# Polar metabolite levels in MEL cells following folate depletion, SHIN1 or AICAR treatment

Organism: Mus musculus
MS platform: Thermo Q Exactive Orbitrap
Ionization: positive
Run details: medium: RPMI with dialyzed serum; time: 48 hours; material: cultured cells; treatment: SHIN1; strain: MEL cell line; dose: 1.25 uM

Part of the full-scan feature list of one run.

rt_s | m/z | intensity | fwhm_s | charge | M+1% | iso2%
449 | 116.105 | 5.8e5 | 9 | - | - | -
449 | 134.081 | 3.9e5 | 16 | - | - | -
451 | 97.992 | 1.8e5 | 18 | - | - | -
454 | 378.140 | 1.6e6 | 9 | 1 | 16 | 1
454 | 269.075 | 1.1e6 | 11 | 1 | 9 | -
454 | 786.165 | 8.5e5 | 14 | 1 | 32 | -
454 | 189.124 | 7.1e5 | 14 | - | - | -
454 | 217.119 | 4.7e5 | 23 | - | - | -
454 | 388.079 | 4.0e5 | 9 | 1 | 7 | -
454 | 95.024 | 3.0e5 | 11 | - | - | -
454 | 174.077 | 2.9e5 | 37 | - | - | -
454 | 384.153 | 2.5e5 | 9 | - | - | -
454 | 140.034 | 1.9e5 | 16 | - | - | -
454 | 111.055 | 1.9e5 | 43 | - | - | -
455 | 301.055 | 5.1e5 | 10 | 1 | 6 | -
456 | 245.066 | 1.4e6 | 18 | 1 | 12 | -
456 | 192.087 | 1.4e6 | 23 | - | - | -
456 | 113.035 | 9.5e5 | 11 | - | - | -
456 | 178.071 | 5.2e5 | 16 | - | - | -
456 | 285.058 | 5.0e5 | 16 | - | - | -
456 | 169.061 | 4.6e5 | 16 | - | - | -
456 | 184.061 | 4.3e5 | 16 | - | - | -
456 | 248.090 | 3.5e5 | 14 | - | - | -
456 | 211.072 | 3.4e5 | 18 | - | - | -
456 | 115.039 | 3.3e5 | 21 | - | - | -
456 | 383.116 | 2.9e5 | 11 | 1 | 21 | -
456 | 343.234 | 2.9e5 | 13 | 1 | 9 | -
456 | 247.082 | 2.7e5 | 11 | - | - | -
456 | 333.170 | 2.4e5 | 13 | - | - | -
456 | 256.045 | 2.1e5 | 9 | - | - | -
458 | 147.044 | 1.5e6 | 14 | 1 | 10 | -
458 | 119.049 | 1.2e6 | 14 | - | - | -
458 | 127.076 | 1.1e6 | 14 | - | - | -
458 | 156.074 | 9.8e5 | 14 | - | - | -
458 | 229.082 | 8.7e5 | 25 | - | - | -
458 | 454.178 | 6.9e5 | 8 | 1 | 13 | -
458 | 187.072 | 6.8e5 | 16 | - | - | -
458 | 173.082 | 5.5e5 | 14 | - | - | -
458 | 144.096 | 3.8e5 | 14 | - | - | -
458 | 344.059 | 3.6e5 | 22 | - | - | -
458 | 194.113 | 3.5e5 | 14 | - | - | -
458 | 413.199 | 3.1e5 | 10 | - | - | -
458 | 732.554 | 2.5e5 | 59 | - | - | -
458 | 352.105 | 1.9e5 | 18 | - | - | -
459 | 444.151 | 6.2e5 | 9 | 1 | 19 | -
459 | 403.172 | 2.9e5 | 10 | 1 | 35 | -
461 | 175.072 | 1.2e6 | 18 | - | - | -
461 | 229.155 | 9.3e5 | 18 | 1 | 16 | -
461 | 210.097 | 9.1e5 | 14 | - | - | -
461 | 232.082 | 7.4e5 | 16 | - | - | -
461 | 331.077 | 5.9e5 | 14 | - | - | -
461 | 389.120 | 5.8e5 | 7 | 1 | 13 | -
461 | 243.028 | 5.1e5 | 14 | - | - | -
461 | 399.147 | 4.9e5 | 10 | - | - | -
461 | 522.179 | 4.8e5 | 8 | - | - | -
461 | 512.152 | 4.1e5 | 7 | 1 | 38 | -
461 | 150.998 | 3.9e5 | 18 | - | - | -
461 | 245.077 | 3.5e5 | 18 | - | - | -
461 | 255.017 | 3.2e5 | 11 | - | - | -
461 | 265.010 | 2.6e5 | 13 | - | - | -
461 | 303.082 | 2.5e5 | 22 | - | - | -
461 | 533.162 | 2.1e5 | 8 | 1 | 38 | -
461 | 359.109 | 1.9e5 | 11 | 1 | 13 | -
461 | 272.043 | 1.9e5 | 10 | - | - | -
461 | 369.136 | 1.8e5 | 9 | - | - | -
461 | 235.030 | 1.8e5 | 11 | - | - | -
462 | 268.085 | 1.3e6 | 11 | 1 | 10 | 6
462 | 468.116 | 2.6e5 | 11 | 1 | 12 | -
462 | 543.190 | 2.1e5 | 10 | - | - | -
463 | 146.081 | 1.5e6 | 14 | - | - | -
463 | 163.006 | 2.4e5 | 9 | - | - | -
463 | 209.012 | 2.0e5 | 9 | - | - | -
463 | 292.034 | 1.8e5 | 11 | - | - | -
465 | 230.027 | 1.5e6 | 18 | 1 | 6 | -
465 | 225.072 | 1.5e6 | 16 | - | - | -
465 | 336.093 | 1.4e6 | 17 | 1 | 12 | -
465 | 369.114 | 1.4e6 | 14 | 1 | 13 | -
465 | 328.124 | 1.2e6 | 11 | 1 | 14 | -
465 | 374.070 | 1.1e6 | 13 | 1 | 13 | -
465 | 190.035 | 1.0e6 | 18 | - | - | -
465 | 208.046 | 1.0e6 | 18 | - | - | -
465 | 334.077 | 7.2e5 | 16 | 1 | 12 | -
465 | 322.077 | 5.8e5 | 29 | 1 | 14 | -
465 | 171.077 | 5.5e5 | 18 | - | - | -
465 | 237.077 | 4.7e5 | 14 | - | - | -
465 | 218.066 | 4.1e5 | 23 | - | - | -
465 | 263.124 | 3.8e5 | 13 | - | - | -
465 | 280.136 | 3.8e5 | 10 | - | - | -
465 | 314.051 | 3.5e5 | 9 | 1 | 7 | 8
465 | 316.066 | 3.4e5 | 17 | - | - | -
465 | 254.033 | 3.2e5 | 10 | - | - | -
465 | 270.109 | 2.9e5 | 13 | - | - | -
465 | 813.685 | 2.9e5 | 75 | 1 | 52 | -
465 | 761.589 | 2.8e5 | 78 | - | - | -
465 | 274.092 | 2.8e5 | 11 | - | - | -
465 | 746.606 | 2.6e5 | 59 | - | - | -
465 | 324.093 | 2.3e5 | 19 | - | - | -
465 | 188.092 | 2.2e5 | 23 | - | - | -
465 | 490.098 | 2.0e5 | 11 | - | - | -
465 | 245.113 | 1.9e5 | 11 | - | - | -
465 | 321.093 | 1.9e5 | 21 | - | - | -
465 | 331.161 | 1.9e5 | 14 | - | - | -
466 | 424.139 | 2.2e5 | 11 | 1 | 33 | -
467 | 296.098 | 1.3e6 | 11 | - | - | -
467 | 152.048 | 1.0e6 | 294 | - | - | -
467 | 200.103 | 8.7e5 | 18 | - | - | -
467 | 298.056 | 8.2e5 | 11 | 1 | 13 | -
467 | 330.093 | 4.1e5 | 16 | 1 | 17 | -
467 | 362.072 | 3.2e5 | 10 | - | - | -
467 | 242.030 | 3.1e5 | 14 | - | - | -
467 | 295.114 | 2.1e5 | 21 | 1 | 9 | 38
467 | 199.072 | 1.9e5 | 41 | - | - | -
467 | 172.133 | 1.8e5 | 53 | - | - | -
469 | 407.094 | 2.3e5 | 13 | 1 | 10 | -
470 | 106.086 | 1.4e6 | 16 | - | - | -
470 | 294.082 | 1.2e6 | 14 | 1 | 11 | -
470 | 266.087 | 8.9e5 | 11 | 1 | 7 | -
470 | 201.040 | 7.6e5 | 14 | - | - | -
470 | 144.066 | 7.5e5 | 41 | - | - | -
470 | 157.061 | 7.3e5 | 16 | - | - | -
470 | 231.050 | 4.6e5 | 14 | - | - | -
470 | 271.043 | 3.7e5 | 13 | - | - | -
470 | 392.059 | 3.6e5 | 26 | 1 | 17 | -
470 | 292.103 | 3.5e5 | 33 | - | - | -
470 | 235.129 | 2.9e5 | 14 | - | - | -
470 | 390.067 | 2.6e5 | 13 | 1 | 11 | -
470 | 272.077 | 2.3e5 | 16 | - | - | -
470 | 209.045 | 2.2e5 | 16 | - | - | -
470 | 128.071 | 1.9e5 | 37 | - | - | -
471 | 257.077 | 4.8e5 | 13 | 1 | 13 | -
471 | 273.001 | 3.7e5 | 11 | - | - | -
471 | 372.057 | 2.0e5 | 14 | 1 | 8 | -
471 | 299.038 | 2.0e5 | 11 | - | - | -
472 | 185.092 | 1.6e6 | 21 | - | - | -
472 | 156.029 | 1.0e6 | 21 | - | - | -
472 | 354.044 | 4.9e5 | 24 | - | - | -
472 | 204.098 | 4.0e5 | 14 | - | - | -
472 | 235.045 | 3.9e5 | 14 | - | - | -
472 | 221.113 | 3.1e5 | 41 | - | - | -
472 | 258.061 | 1.9e5 | 11 | - | - | -
472 | 217.155 | 1.9e5 | 14 | - | - | -
474 | 332.061 | 1.2e6 | 24 | 1 | 16 | -
474 | 90.032 | 5.6e5 | 16 | - | - | -
474 | 200.056 | 3.7e5 | 39 | - | - | -
474 | 178.059 | 2.4e5 | 9 | - | - | -
474 | 218.114 | 2.1e5 | 23 | - | - | -
474 | 256.097 | 1.9e5 | 10 | - | - | -
474 | 369.214 | 1.8e5 | 22 | 1 | 10 | -
475 | 376.026 | 1.9e5 | 23 | - | - | -
477 | 236.014 | 8.1e5 | 21 | - | - | -
477 | 111.017 | 6.5e5 | 16 | - | - | -
477 | 186.160 | 5.8e5 | 23 | - | - | -
477 | 89.038 | 5.1e5 | 16 | - | - | -
477 | 123.041 | 4.8e5 | 55 | - | - | -
477 | 130.159 | 2.6e5 | 66 | - | - | -
477 | 89.057 | 1.9e5 | 11 | - | - | -
478 | 276.196 | 5.6e5 | 67 | - | - | -
479 | 202.071 | 7.7e5 | 18 | - | - | -
479 | 205.082 | 7.2e5 | 14 | - | - | -
479 | 136.062 | 5.1e5 | 62 | - | - | -
479 | 279.159 | 4.7e5 | 51 | - | - | -
479 | 192.098 | 3.3e5 | 18 | - | - | -
479 | 318.081 | 2.8e5 | 24 | - | - | -
479 | 129.139 | 2.6e5 | 18 | - | - | -
479 | 169.134 | 2.1e5 | 50 | - | - | -
479 | 426.370 | 2.1e5 | 18 | 1 | 28 | -
479 | 300.123 | 2.0e5 | 18 | - | - | -
479 | 296.073 | 1.8e5 | 24 | - | - | -
479 | 198.124 | 1.8e5 | 32 | - | - | -
481 | 207.061 | 1.6e6 | 23 | 1 | 9 | -
481 | 244.079 | 8.8e5 | 25 | - | - | -
481 | 212.056 | 8.2e5 | 11 | - | - | -
481 | 333.093 | 5.8e5 | 17 | 1 | 14 | -
481 | 274.104 | 3.1e5 | 18 | - | - | -
481 | 138.055 | 2.9e5 | 39 | - | - | -
481 | 353.119 | 2.7e5 | 17 | - | - | -
481 | 299.087 | 2.6e5 | 9 | - | - | -
481 | 289.103 | 2.6e5 | 18 | - | - | -
481 | 261.084 | 2.5e5 | 9 | - | - | -
481 | 288.119 | 1.9e5 | 13 | - | - | -
482 | 261.144 | 2.8e5 | 23 | - | - | -
482 | 310.113 | 2.3e5 | 16 | - | - | -
484 | 147.023 | 1.2e6 | 14 | - | - | -
484 | 250.092 | 7.6e5 | 34 | - | - | -
484 | 200.017 | 7.5e5 | 46 | - | - | -
484 | 317.098 | 6.3e5 | 11 | 1 | 13 | -
484 | 280.103 | 5.2e5 | 43 | - | - | -
484 | 195.038 | 4.5e5 | 9 | - | - | -
484 | 245.029 | 4.3e5 | 16 | - | - | -
484 | 216.087 | 4.0e5 | 14 | - | - | -
484 | 293.098 | 3.6e5 | 13 | - | - | -
484 | 194.041 | 2.4e5 | 14 | - | - | -
484 | 175.108 | 2.0e5 | 18 | - | - | -
485 | 350.102 | 1.4e6 | 9 | 1 | 33 | 8
485 | 259.093 | 5.3e5 | 11 | 1 | 17 | -
485 | 380.149 | 4.1e5 | 8 | 1 | 9 | -
485 | 365.082 | 3.2e5 | 10 | - | - | -
486 | 287.088 | 1.5e6 | 11 | 1 | 19 | -
486 | 229.043 | 1.1e6 | 16 | - | - | -
486 | 240.108 | 7.8e5 | 11 | - | - | -
